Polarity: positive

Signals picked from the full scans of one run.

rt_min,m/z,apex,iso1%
14.35,170.0,2.6e2,-
14.41,187.0,2.4e2,-
14.43,140.0,2.3e2,-
14.43,136.1,2.3e2,-
14.44,304.3,2.3e2,-
14.51,271.2,3.6e2,-
14.55,214.1,2.4e2,-
14.57,235.2,2.7e3,18
14.57,162.1,3.4e2,-
14.61,60.0,8.8e2,-
14.62,112.0,2.3e2,-
14.62,187.0,2.3e2,-
14.63,249.2,7.3e2,-
14.65,313.2,2.9e2,-
14.65,291.3,2.7e2,-
14.68,187.0,2.4e2,-
14.71,214.1,2.6e2,-
14.75,235.2,2.3e2,-
14.77,136.1,2.3e2,-
14.78,112.0,2.9e2,-
14.79,187.0,2.4e2,-
14.79,140.0,2.6e2,-
14.82,187.0,2.3e2,-
14.82,245.1,8.0e2,-
14.85,112.0,2.9e2,-
14.89,112.0,2.4e2,-
14.93,112.0,3.1e2,-
15.01,112.0,2.7e2,-
15.08,112.0,2.7e2,-
15.17,162.1,3.5e2,-
15.18,421.2,4.7e2,-
15.18,400.3,2.8e2,-
15.18,399.3,1.0e3,-
15.19,394.3,2.6e2,-
15.20,214.1,2.3e2,-
15.22,136.1,2.8e2,-
15.27,136.1,2.4e2,-
15.27,112.0,3.4e2,-
15.31,655.3,4.1e2,-
15.32,136.1,2.6e2,-
15.44,136.1,2.9e2,-
15.48,214.1,2.7e2,-
15.49,187.0,2.5e2,-
15.57,187.0,2.4e2,-
15.63,280.2,3.5e2,-
15.63,205.1,6.2e2,-
15.64,279.2,1.8e3,-
15.64,149.0,3.8e2,-
15.67,162.1,3.3e2,-
15.70,187.0,2.7e2,-
15.70,280.2,2.8e2,-
15.74,187.0,2.7e2,-
15.75,136.1,2.5e2,-
15.82,136.1,2.6e2,-
15.90,187.0,2.7e2,-
15.90,136.1,2.6e2,-
15.97,136.1,2.5e2,-
16.01,187.0,2.6e2,-
16.05,136.1,2.4e2,-
16.08,187.0,3.2e2,-
16.15,162.1,3.1e2,-
16.17,136.1,2.4e2,-
16.20,187.0,2.8e2,-
16.24,136.1,2.4e2,-
16.25,187.0,3.0e2,-
16.30,136.1,2.7e2,-
16.33,162.1,3.1e2,-
16.37,187.0,2.7e2,-
16.37,136.1,2.6e2,-
16.39,162.1,2.5e2,-
16.45,187.0,2.8e2,-
16.45,159.0,2.8e2,-
16.48,644.5,2.4e2,-
16.49,600.5,4.1e2,-
16.50,162.1,2.7e2,-
16.52,327.3,2.8e2,-
16.52,600.5,4.2e2,-
16.53,349.3,5.6e2,-
16.57,556.4,5.9e2,45
16.60,512.4,8.4e2,-
16.60,136.1,2.6e2,-
16.62,513.4,2.9e2,-
16.62,468.4,9.4e2,37
16.65,159.0,2.4e2,-
16.65,425.4,2.8e2,-
16.65,527.3,8.0e2,-
16.66,429.3,3.7e2,-
16.66,363.3,4.3e2,-
16.67,424.4,9.2e2,-
16.68,380.3,6.3e2,-
16.68,559.5,2.3e2,-
16.68,385.3,3.3e2,-
16.69,549.5,2.6e2,-
16.70,136.1,2.4e2,-
16.73,559.5,2.5e2,-
16.75,162.1,2.6e2,-
16.75,142.0,2.5e2,-
16.77,468.4,3.0e2,-
16.78,600.5,2.7e2,-
16.80,142.0,2.7e2,-
16.81,224.0,2.6e2,-
16.82,537.5,2.7e2,-
16.82,162.1,2.6e2,-
16.88,512.4,3.9e2,-
16.90,259.2,4.3e2,-
16.91,468.4,4.8e2,-
16.92,162.1,2.3e2,-
16.93,275.3,2.9e2,-
16.94,424.4,5.7e2,-
16.94,336.3,1.2e3,-
16.95,297.2,4.3e2,-
16.95,341.3,1.4e3,-
16.95,320.3,2.7e2,-
16.96,337.3,2.5e2,-
16.96,342.3,3.0e2,-
16.96,319.3,1.2e3,-
16.96,380.3,7.0e2,-
16.96,259.2,2.5e2,-
16.97,363.3,6.2e2,-
16.97,385.3,3.5e2,-
16.98,162.1,2.5e2,-
17.05,142.0,2.4e2,-
17.05,340.3,2.3e2,-
17.07,162.1,2.3e2,-
17.08,371.3,4.0e2,-
17.09,340.3,2.5e2,-
17.10,425.2,5.1e2,-
17.10,162.1,2.5e2,-
17.11,403.2,2.6e2,-
17.13,136.1,3.7e2,-
17.15,136.1,2.7e2,-
17.15,538.5,2.4e2,-
17.17,162.1,2.3e2,-
17.18,475.3,3.0e2,-
17.18,474.8,2.6e2,-
17.23,567.5,2.9e2,-
17.26,474.8,3.8e2,-
17.27,567.5,2.4e2,-
17.32,550.5,8.3e2,-
17.32,339.3,1.4e3,-
17.32,474.3,6.5e2,-
17.32,162.1,2.3e2,-
17.33,560.5,2.8e2,-
17.35,538.5,2.8e2,-
17.37,549.5,2.1e3,-
17.37,450.3,4.3e2,-
17.37,567.5,2.7e2,-
17.37,428.3,2.5e2,-
17.38,551.5,2.3e2,-
17.38,697.5,3.8e2,-
17.40,475.3,4.5e2,-
17.43,567.5,2.9e2,-
17.44,474.8,4.0e2,-
17.45,285.2,8.6e2,-
17.46,340.3,4.0e2,-
17.46,567.5,2.6e2,-
17.46,658.5,2.5e2,-
17.46,83.1,2.3e2,-
17.52,697.5,3.3e2,-
17.54,658.5,2.7e2,-
17.54,571.5,3.9e2,-
17.56,614.5,5.1e2,-
17.57,474.8,3.4e2,-
17.61,571.5,4.2e2,-
17.62,162.1,2.8e2,-
17.62,570.5,8.8e2,-
17.64,136.1,3.0e2,-
17.66,527.4,4.4e2,-
17.67,526.4,1.3e3,-
17.67,83.1,2.6e2,-
17.70,482.4,1.6e3,32
17.72,589.5,2.8e2,-
17.72,487.4,2.6e2,-
17.74,421.4,3.2e2,-
17.74,83.1,2.4e2,-
17.76,355.3,4.6e2,-
17.76,438.4,2.1e3,-
17.76,443.3,8.4e2,28
17.76,439.4,6.7e2,-
17.78,394.4,1.9e3,28
17.78,377.3,9.3e2,-
17.79,399.3,8.0e2,-
17.81,350.3,3.6e2,-
17.82,256.3,7.4e2,-
17.86,83.1,2.4e2,-
17.87,589.5,2.9e2,-
17.88,537.5,1.2e3,-
17.92,526.4,3.2e2,-
17.94,589.5,2.6e2,-
17.97,338.3,2.7e2,-
17.98,665.5,2.5e2,-
18.04,378.3,3.0e2,-
18.04,285.2,2.6e2,-
18.05,338.3,3.1e2,-
18.06,378.3,2.8e2,-
18.06,83.1,2.6e2,-
18.07,347.3,5.1e2,-
18.07,286.2,3.8e2,-
18.08,328.3,1.3e3,30
18.09,575.5,3.0e2,-
